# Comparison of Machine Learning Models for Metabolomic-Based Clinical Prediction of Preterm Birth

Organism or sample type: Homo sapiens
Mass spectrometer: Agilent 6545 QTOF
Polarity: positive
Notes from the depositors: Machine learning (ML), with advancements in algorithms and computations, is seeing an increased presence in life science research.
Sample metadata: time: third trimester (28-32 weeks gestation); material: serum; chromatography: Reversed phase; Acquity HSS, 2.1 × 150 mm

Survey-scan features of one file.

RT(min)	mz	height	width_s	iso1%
9.51	359.218	5.2e3	4	19
9.54	520.339	2.8e4	4	18
9.54	279.646	5.1e3	4	28
9.55	542.320	8.0e3	4	19
9.55	621.417	6.9e3	10	27
9.59	461.289	6.7e3	11	45
9.59	544.338	4.2e3	4	25
9.63	525.302	8.5e3	6	-
9.65	478.292	7.0e3	4	20
9.65	453.245	5.3e3	3	16
9.65	439.276	6.2e3	10	41
9.66	577.391	7.5e3	8	-
9.67	502.292	4.5e3	3	23
9.70	255.192	4.6e3	5	14
9.71	590.320	4.9e3	3	27
9.71	568.337	5.6e3	4	24
9.72	520.340	2.9e5	5	24
9.72	542.322	2.7e5	4	24
9.72	279.647	2.9e4	5	23
9.72	539.313	5.0e3	4	58
9.72	104.107	5.5e3	5	-
9.74	544.338	5.0e4	4	19
9.74	566.321	3.8e4	3	21
9.76	291.647	4.8e3	5	31
9.77	417.263	5.1e3	14	41
9.78	241.178	3.2e4	4	7
9.79	273.109	4.2e3	4	-
9.80	533.365	5.4e3	9	-
9.80	556.349	4.4e3	13	56
9.85	534.337	6.5e3	11	48
9.86	395.250	4.2e3	10	41
9.91	496.339	2.0e4	4	17
9.91	267.647	4.0e3	4	30
9.91	512.323	7.5e3	12	16
9.91	518.320	5.8e3	5	20
9.94	723.485	6.0e3	10	32
9.96	310.157	4.5e4	3	11
9.97	276.160	8.3e4	4	11
9.97	331.187	7.4e3	5	16
9.97	161.096	4.0e3	4	16
9.97	291.196	2.3e5	4	15
9.97	185.589	6.2e3	5	23
9.97	328.179	4.1e3	3	34
9.98	347.183	9.6e4	3	12
9.98	325.200	8.7e3	4	15
10.02	490.311	8.9e3	11	43
10.03	454.291	9.6e3	4	18
10.06	679.459	6.4e3	9	28
10.07	468.297	8.4e3	12	47
10.12	496.340	2.1e5	5	21
10.12	518.322	1.7e5	4	19
10.12	267.647	2.2e4	6	22
10.14	568.336	7.4e3	3	23
10.14	546.354	1.1e4	4	23
10.15	289.154	1.7e4	4	9
10.16	585.370	4.8e3	13	23
10.20	635.433	5.0e3	9	29
10.23	446.284	7.6e3	12	-
10.23	343.223	5.6e3	4	17
10.26	563.357	6.7e3	12	49
10.31	424.271	6.5e3	11	13
10.32	541.344	7.3e3	12	54
10.35	235.169	3.4e4	3	11
10.35	178.088	4.3e3	4	21
10.37	331.187	1.2e4	3	13
10.38	309.205	3.2e4	3	13
10.38	194.593	8.2e3	4	21
10.40	553.334	3.8e4	3	20
10.42	519.331	7.6e3	12	53
10.43	269.208	3.1e4	4	10
10.44	313.234	1.6e4	3	10
10.45	522.355	4.4e4	5	19
10.45	544.336	1.3e4	5	18
10.46	280.654	6.9e3	6	25
10.46	357.260	6.5e3	4	14
10.49	481.277	5.0e4	3	17
10.50	299.161	7.3e3	4	17
10.52	497.318	8.4e3	12	48
10.52	614.391	4.2e3	13	59
10.61	475.305	7.2e3	13	-
10.61	365.135	7.1e3	8	18
10.63	592.378	4.8e3	13	-
10.65	277.179	1.8e4	3	12
10.65	421.232	6.8e3	3	13
10.66	178.581	6.4e3	4	21
10.66	262.143	4.2e3	4	16
10.71	570.365	5.4e3	13	58
10.75	453.292	6.0e3	11	13
10.83	548.352	5.9e3	13	-
10.88	379.187	1.0e4	3	17
10.90	291.229	3.1e4	4	12
10.94	301.141	1.2e5	4	11
10.94	579.291	4.3e3	3	23
10.94	149.024	4.6e3	4	8
10.95	526.339	5.7e3	13	55
11.02	331.187	2.5e4	3	11
11.02	379.187	8.8e3	5	18
11.05	90.507	7.5e3	240	-
11.05	349.177	1.4e4	3	16
11.06	504.326	5.3e3	12	45
11.08	327.228	4.9e3	4	16
11.21	482.313	4.2e3	12	-
11.46	327.228	5.4e3	4	15
11.47	723.427	4.5e3	2	32
11.78	309.203	5.8e3	4	15
11.94	144.982	8.0e3	58	-
12.03	327.228	4.7e3	5	17
12.03	437.286	2.5e4	3	16
12.04	367.188	1.0e4	4	16
12.20	385.166	1.2e4	3	18
12.20	329.246	4.5e3	3	21
12.20	373.210	4.4e3	5	20
12.23	494.565	7.5e3	7	29
12.23	314.268	5.2e3	4	16
12.26	352.177	5.5e3	5	15
12.35	361.167	2.3e4	5	15
12.36	305.246	4.4e3	3	19
12.44	184.986	5.6e3	6	-
12.45	682.363	2.9e4	3	25
12.46	659.287	3.6e4	3	23
12.47	727.274	9.5e3	2	28
12.48	337.166	1.9e4	7	13
12.48	463.338	5.5e3	4	21
12.49	535.396	5.8e3	3	24
12.50	509.380	4.3e3	3	26
12.51	522.596	1.8e4	8	29
12.62	184.986	5.2e3	21	6
12.87	550.628	1.5e4	11	32
12.95	583.393	4.0e3	3	27
12.96	561.412	1.5e4	3	25
12.96	537.411	5.6e3	3	23
12.97	563.428	9.3e4	3	26
12.97	585.410	2.6e4	3	23
13.11	513.351	4.5e3	4	24
13.12	491.370	1.4e4	4	25
13.13	563.428	5.5e4	3	26
13.13	585.410	2.0e4	3	23
13.79	144.982	8.5e3	92	-
14.08	423.251	1.3e4	4	17
14.08	519.401	4.3e3	3	27
14.56	585.270	1.6e4	6	25
14.67	338.341	5.1e3	6	-
14.73	617.382	5.4e3	4	34
14.74	184.986	3.3e4	14	-
14.74	145.955	5.1e3	15	8
14.74	99.969	6.6e3	15	-
14.74	139.988	4.7e3	14	-
14.75	98.962	1.7e4	12	-
14.75	143.959	1.5e4	15	-
14.75	203.971	5.8e3	11	9
14.76	90.507	2.9e4	9	-
14.76	201.976	1.8e4	11	-
14.76	91.505	1.1e4	9	-
14.76	186.981	1.1e4	15	-
14.76	243.884	5.9e3	13	12
14.76	100.957	5.9e3	13	-
14.76	70.991	5.5e3	8	-
14.76	140.995	4.7e3	15	-
14.77	69.994	1.2e4	8	-
14.77	114.956	4.6e3	12	-
